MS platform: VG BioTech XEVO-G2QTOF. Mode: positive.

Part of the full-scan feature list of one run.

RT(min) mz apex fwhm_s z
1.35 381.080 3.8e2 3 -
1.35 233.061 7.6e2 2 -
1.36 287.981 4.1e2 1 -
1.36 310.095 8.6e2 1 -
1.36 439.985 4.7e2 2 -
1.36 277.032 4.0e2 1 -
1.36 391.984 3.6e2 1 -
1.36 409.014 6.1e2 2 -
1.36 310.086 9.5e2 1 -
1.37 202.953 4.3e2 2 -
1.37 391.990 4.1e2 1 -
1.37 212.007 3.6e2 1 -
1.37 141.960 4.8e2 2 -
1.37 409.034 5.4e2 2 -
1.38 180.050 3.6e2 1 -
1.40 172.012 4.6e2 2 -
1.40 251.073 4.4e2 1 -
1.40 204.016 4.3e2 1 -
1.40 193.041 3.6e2 1 -
1.40 391.978 3.7e2 1 -
1.41 202.955 3.8e2 1 -
1.41 440.980 8.6e2 1 -
1.41 142.123 5.0e2 1 -
1.42 391.988 5.2e2 2 -
1.42 440.984 7.1e2 1 -
1.42 439.983 6.9e2 2 -
1.42 215.015 4.5e2 1 1
1.42 439.978 4.7e2 1 -
1.42 212.008 4.1e2 1 -
1.43 263.963 5.5e2 1 -
1.43 141.960 4.9e2 3 -
1.43 435.984 4.0e2 1 -
1.43 391.979 4.3e2 1 -
1.44 69.000 8.0e2 1 -
1.44 158.020 5.6e2 1 -
1.45 263.958 9.1e2 3 1
1.45 148.034 3.7e2 2 -
1.45 131.024 3.9e2 2 -
1.45 137.061 5.6e2 4 -
1.46 335.948 6.7e2 1 1
1.46 291.955 4.3e2 2 -
1.46 287.984 4.1e2 1 -
1.46 154.088 3.7e2 2 -
1.46 435.980 5.5e2 4 -
1.46 233.058 4.3e2 1 -
1.46 391.989 6.7e2 3 -
1.46 347.974 4.2e2 1 -
1.47 439.985 7.5e2 3 -
1.47 335.938 5.0e2 1 -
1.47 148.033 4.7e2 4 -
1.47 87.008 4.8e2 0 -
1.48 385.065 5.2e2 1 -
1.48 212.009 6.7e2 7 -
1.48 263.951 5.1e2 1 -
1.48 442.976 4.8e2 1 -
1.48 144.102 4.5e2 1 -
1.48 232.992 6.0e2 1 -
1.48 391.989 9.0e2 4 -
1.48 291.952 4.8e2 2 -
1.48 190.109 3.7e2 1 -
1.48 201.960 5.5e2 1 -
1.48 874.943 3.8e2 1 -
1.49 112.012 5.5e2 3 -
1.49 335.942 7.0e2 1 -
1.49 176.030 6.1e2 1 -
1.50 68.998 8.9e2 3 -
1.50 309.101 4.4e2 2 -
1.50 385.067 4.3e2 2 -
1.50 231.995 3.7e2 3 -
1.50 201.957 9.4e2 15 -
1.50 442.970 4.3e2 1 -
1.51 182.085 4.4e2 1 -
1.51 141.009 4.1e2 1 -
1.51 68.998 1.0e3 3 -
1.51 144.103 4.4e2 2 -
1.51 158.018 8.6e2 2 -
1.51 682.912 4.2e2 1 -
1.51 148.062 8.4e2 3 -
1.51 176.027 4.3e2 2 -
1.51 172.060 3.6e2 2 -
1.52 347.977 4.7e2 2 -
1.52 131.024 4.2e2 3 -
1.52 232.989 5.0e2 4 -
1.52 210.062 4.0e2 2 -
1.52 439.992 7.0e2 1 -
1.52 308.019 4.3e2 1 -
1.52 190.073 3.6e2 4 -
1.52 172.012 4.5e2 2 -
1.53 439.980 7.2e2 1 -
1.53 158.015 4.6e2 1 -
1.53 408.030 3.9e2 1 -
1.53 335.939 6.6e2 1 -
1.53 391.985 5.3e2 1 -
1.54 68.998 5.9e2 2 -
1.54 112.011 4.1e2 0 -
1.54 439.977 3.7e2 2 -
1.55 193.037 6.3e2 1 -
1.55 291.953 5.2e2 2 -
1.55 69.002 3.7e2 1 -
1.55 439.986 6.2e2 1 -
1.56 335.943 9.0e2 6 -
1.56 165.056 4.4e2 4 -
1.57 408.033 4.6e2 3 -
1.57 409.021 7.9e2 2 -
1.59 263.957 8.9e2 12 -
1.60 291.950 5.7e2 2 -
1.60 438.991 4.3e2 2 -
1.61 158.963 7.5e2 2 -
1.61 201.956 5.8e2 2 -
1.61 438.982 6.8e2 2 -
1.62 147.025 6.9e2 1 -
1.62 263.949 3.8e2 1 -
1.62 148.064 5.0e2 1 -
1.62 158.960 6.0e2 1 -
1.63 263.962 6.8e2 1 -
1.64 308.090 5.6e2 3 1
1.65 148.060 4.5e2 2 -
1.65 335.937 5.3e2 2 -
1.65 230.993 5.7e2 3 -
1.66 335.942 7.4e2 1 -
1.66 201.957 4.0e2 2 -
1.66 202.951 4.5e2 1 -
1.66 291.953 4.4e2 1 -
1.67 141.959 8.0e2 3 -
1.67 182.082 4.7e2 1 -
1.67 130.025 3.8e2 2 -
1.67 165.056 3.6e2 1 -
1.67 148.061 4.2e2 3 -
1.67 230.988 5.4e2 2 -
1.69 128.952 4.4e2 5 -
1.69 308.088 4.3e2 1 -
1.69 130.966 6.7e2 3 -
1.69 393.985 7.3e2 0 -
1.70 335.943 4.9e2 1 -
1.70 111.004 4.3e2 1 1
1.71 202.948 4.6e2 3 -
1.73 230.990 4.6e2 1 -
1.73 165.056 6.5e2 1 -
1.73 332.134 4.1e2 1 -
1.73 190.071 6.6e2 3 -
1.74 308.092 9.0e2 4 -
1.74 172.061 5.3e2 4 -
1.74 172.058 4.1e2 1 -
1.75 332.135 7.0e2 1 -
1.75 148.061 5.8e2 2 -
1.76 136.074 5.8e2 2 -
1.76 198.148 6.0e2 1 -
1.76 277.069 4.5e2 2 -
1.76 241.152 3.9e2 1 -
1.76 141.960 5.7e2 1 -
1.77 319.983 5.1e2 2 -
1.77 230.993 4.0e2 1 -
1.78 136.076 9.9e2 2 1
1.78 175.086 6.0e2 3 -
1.79 230.993 3.8e2 1 -
1.79 175.089 5.5e2 2 -
1.79 307.086 4.4e2 1 -
1.80 147.030 4.4e2 1 -
1.80 136.080 6.0e2 1 -
1.81 307.082 6.8e2 1 -
1.81 147.028 5.1e2 1 -
1.81 122.070 4.8e2 3 -
1.82 241.156 5.3e2 5 -
1.82 307.087 6.0e2 1 -
1.82 133.106 5.1e2 3 -
1.82 221.090 4.0e2 1 -
1.83 147.030 4.8e2 2 -
1.84 142.122 4.2e2 3 -
1.84 307.081 6.8e2 2 -
1.84 202.952 6.5e2 2 -
1.84 308.093 4.6e2 1 -
1.85 130.050 3.7e2 1 -
1.86 136.062 5.4e2 2 -
1.86 147.029 3.8e2 3 -
1.86 307.084 4.8e2 0 -
1.86 202.184 3.7e2 1 -
1.87 136.065 4.1e2 1 -
1.87 308.088 5.0e2 1 -
1.87 141.957 4.2e2 1 -
1.87 152.055 3.7e2 1 -
1.88 133.105 8.3e2 4 -
1.88 335.944 4.0e2 1 1
1.88 325.139 4.4e2 2 -
1.89 141.960 6.2e2 2 -
1.89 202.178 4.8e2 2 -
1.89 130.967 6.8e2 6 -
1.89 307.088 3.7e2 1 2
1.90 147.032 3.8e2 1 -
1.90 307.078 3.7e2 1 -
1.91 241.157 5.2e2 1 -
1.91 142.123 4.5e2 3 -
1.91 268.106 5.3e2 1 -
1.91 202.953 6.3e2 3 -
1.91 308.092 3.9e2 1 -
1.92 141.959 6.4e2 4 -
1.92 147.031 3.8e2 2 -
1.93 284.095 4.2e2 1 -
1.93 241.153 3.7e2 3 -
1.96 476.122 9.4e2 4 -
1.97 147.029 3.8e2 3 -
1.98 291.087 4.9e2 1 -
1.98 237.088 3.8e2 2 -
1.98 202.954 6.7e2 4 -
1.99 476.127 7.4e2 1 -
1.99 166.086 4.6e2 2 -
2.00 175.088 9.3e2 1 -
2.01 157.015 4.2e2 5 -
2.01 111.020 4.8e2 1 -
2.02 158.004 5.3e2 3 -
2.02 168.101 4.6e2 1 -
2.03 166.090 4.7e2 2 -
2.03 163.087 9.6e2 2 1
2.04 152.078 5.8e2 1 -
2.04 175.086 4.6e2 1 -
2.04 130.967 8.6e2 3 -
2.05 169.978 4.3e2 1 -
2.05 476.136 4.8e2 1 -
2.06 145.050 4.1e2 2 -
2.06 163.085 3.6e2 1 -
2.06 308.089 3.6e2 1 -
2.06 432.223 3.8e2 1 -
2.06 186.957 3.7e2 4 -
2.08 166.086 5.2e2 4 -
2.08 111.021 4.5e2 0 -
2.08 141.959 4.6e2 5 -
2.09 129.019 7.9e2 6 -
2.09 157.013 3.7e2 0 -
2.11 139.007 3.6e2 2 -
2.12 251.140 4.2e2 3 -
2.12 286.143 7.4e2 2 1
2.12 538.126 5.0e2 3 -
2.12 169.978 4.3e2 1 -
2.12 158.003 6.5e2 3 -
2.12 202.954 6.4e2 1 -
2.12 209.045 4.7e2 3 -
2.12 605.238 5.0e2 3 -
2.12 181.066 7.6e2 2 -
2.13 411.074 7.0e2 1 -
2.13 286.140 7.2e2 1 -
2.14 181.063 9.9e2 1 -
2.14 193.071 5.0e2 1 -
2.14 605.230 4.8e2 1 -
2.15 150.073 4.3e2 2 -
2.15 271.075 8.5e2 1 -
2.15 127.071 8.9e2 2 -
2.15 186.957 4.0e2 4 -
2.15 286.140 4.8e2 1 1
2.16 356.102 3.9e2 1 -
2.16 605.236 4.6e2 1 -
2.17 467.053 7.2e2 3 -
2.17 426.024 5.3e2 1 1
2.17 193.070 7.8e2 2 -
2.17 139.040 5.0e2 1 -
2.17 353.083 4.4e2 2 -
2.17 356.109 4.2e2 3 -
2.18 328.198 3.7e2 2 -
2.19 234.115 4.9e2 1 -
2.20 193.072 8.6e2 2 -
2.20 234.111 7.9e2 1 -
2.20 202.954 5.5e2 2 -
2.20 141.959 4.2e2 3 -
2.21 129.019 7.3e2 4 -
2.21 253.146 5.3e2 3 -
2.22 234.114 9.5e2 2 1
2.22 111.020 4.9e2 1 -
2.22 158.004 6.5e2 2 -
2.23 427.205 4.7e2 0 -
2.23 249.126 6.3e2 2 -
2.23 138.055 5.7e2 3 -
2.24 128.950 5.1e2 2 -
2.24 139.003 4.7e2 2 -
2.25 193.072 7.4e2 3 -
2.25 138.057 5.9e2 1 -
2.26 252.141 8.1e2 1 -
2.27 192.066 5.4e2 2 -
2.28 121.065 6.9e2 3 -
2.28 355.107 4.3e2 1 -
2.28 110.021 3.9e2 1 -
2.28 224.092 3.7e2 1 -
2.28 149.061 1.0e3 3 -
2.28 158.001 3.7e2 1 -
2.29 158.071 9.2e2 2 -
2.29 361.138 4.0e2 1 -
2.29 103.055 4.0e2 3 -
2.29 138.091 5.6e2 2 -
2.29 224.097 3.8e2 1 -
2.29 110.018 3.7e2 2 -
2.29 111.023 4.6e2 0 -
2.30 139.005 4.2e2 1 -
2.30 237.088 3.8e2 2 -
2.31 202.953 5.6e2 10 -
2.31 111.020 3.9e2 4 -
2.31 156.103 3.8e2 1 -
2.32 135.066 5.1e2 1 -
2.32 197.086 5.0e2 1 -
2.32 139.003 3.7e2 7 -
2.32 197.083 5.5e2 2 -
2.33 141.959 5.4e2 1 -
2.33 139.006 3.8e2 1 -
2.34 129.021 4.6e2 1 -
2.35 483.190 3.8e2 1 -
2.36 158.003 7.1e2 3 -
2.36 129.019 5.9e2 6 -
2.37 128.951 6.6e2 3 -
2.37 186.956 4.9e2 2 -
2.37 221.093 5.5e2 3 -
2.37 111.022 4.0e2 1 -
2.37 483.196 7.9e2 2 -
2.37 384.115 3.8e2 1 -
2.39 385.117 4.3e2 3 -
2.39 158.001 4.1e2 1 -
2.39 186.956 3.9e2 2 -
2.39 129.021 5.1e2 1 -
2.39 371.098 3.9e2 1 -
2.39 355.105 3.6e2 3 -
2.40 371.106 4.1e2 1 -
2.40 193.070 4.7e2 1 -
2.41 184.098 6.3e2 2 -
2.41 158.004 5.7e2 2 -
2.41 258.075 4.4e2 2 -
2.41 373.112 5.3e2 2 -
2.42 157.050 3.8e2 2 -
2.42 186.958 4.7e2 3 -
2.42 249.125 9.5e2 3 -
2.43 373.114 5.6e2 2 -
2.44 202.104 5.9e2 1 -
2.45 203.139 6.8e2 2 -
2.45 111.023 3.8e2 1 -
2.45 371.100 4.4e2 3 -
2.46 141.960 4.9e2 2 -
2.46 158.082 4.6e2 2 -
2.46 139.040 4.3e2 3 -
2.47 371.101 4.6e2 1 -
2.47 202.949 4.0e2 0 -
2.48 169.978 3.8e2 1 -
2.48 158.003 7.8e2 2 -
2.48 141.959 5.2e2 1 -
2.49 186.958 4.1e2 1 -
2.49 158.082 3.7e2 1 -
2.49 110.020 5.2e2 2 -
2.50 147.043 4.2e2 2 -
2.50 355.100 3.7e2 1 -
2.51 129.018 4.6e2 3 -
2.53 169.976 4.8e2 3 -
2.53 163.039 4.4e2 1 -
2.54 171.993 3.9e2 2 -
2.54 113.964 3.6e2 2 -
2.54 110.021 4.9e2 3 -
2.55 195.064 4.5e2 1 -
2.55 153.056 6.8e2 3 -
2.55 186.958 4.4e2 3 -
2.55 128.952 6.3e2 10 -
2.56 207.047 3.8e2 1 -
2.57 195.068 5.6e2 3 1
2.57 342.209 5.5e2 1 -
2.57 342.215 5.0e2 3 -
2.58 335.111 7.2e2 3 -
2.58 141.960 4.9e2 8 -
2.59 113.965 3.9e2 2 -
2.59 202.955 6.0e2 1 -
2.59 169.979 5.2e2 7 -
2.59 163.041 6.5e2 1 -
2.60 168.066 5.0e2 3 -
2.60 141.959 3.7e2 1 -
2.63 111.021 5.2e2 2 -
2.63 803.143 5.2e2 2 -
2.64 747.159 5.5e2 1 -
2.64 129.019 4.2e2 3 -
2.64 141.958 3.9e2 1 -
2.65 724.203 5.0e2 1 -
2.65 727.231 4.1e2 1 -
2.65 454.172 9.7e2 2 -
2.65 711.198 1.0e3 1 -
2.65 705.175 9.2e2 1 -
2.65 251.140 6.0e2 5 -
2.65 735.665 3.7e2 2 -
2.66 1417.376 5.8e2 1 -
2.66 137.061 5.2e2 2 -
2.66 803.156 5.1e2 2 -
2.66 712.210 3.9e2 2 -
2.66 518.133 9.5e2 1 1
2.66 723.169 5.3e2 1 -
2.67 454.166 5.8e2 2 -
2.67 735.651 5.2e2 1 -
2.67 323.057 5.1e2 1 -
2.67 723.195 3.9e2 1 -
2.67 736.155 8.1e2 2 -
2.67 142.087 3.7e2 2 -
2.67 706.173 7.7e2 2 -
2.67 223.133 6.9e2 2 -
2.67 1417.353 4.8e2 0 -
2.67 724.219 4.4e2 2 -
2.67 708.187 8.8e2 2 -
2.67 707.199 8.2e2 1 -
2.67 745.131 4.5e2 2 -
2.67 1415.376 4.4e2 2 1
2.67 804.139 8.3e2 1 -
2.68 1418.389 4.3e2 2 -
2.68 248.130 5.8e2 1 -
2.68 659.155 3.6e2 1 -
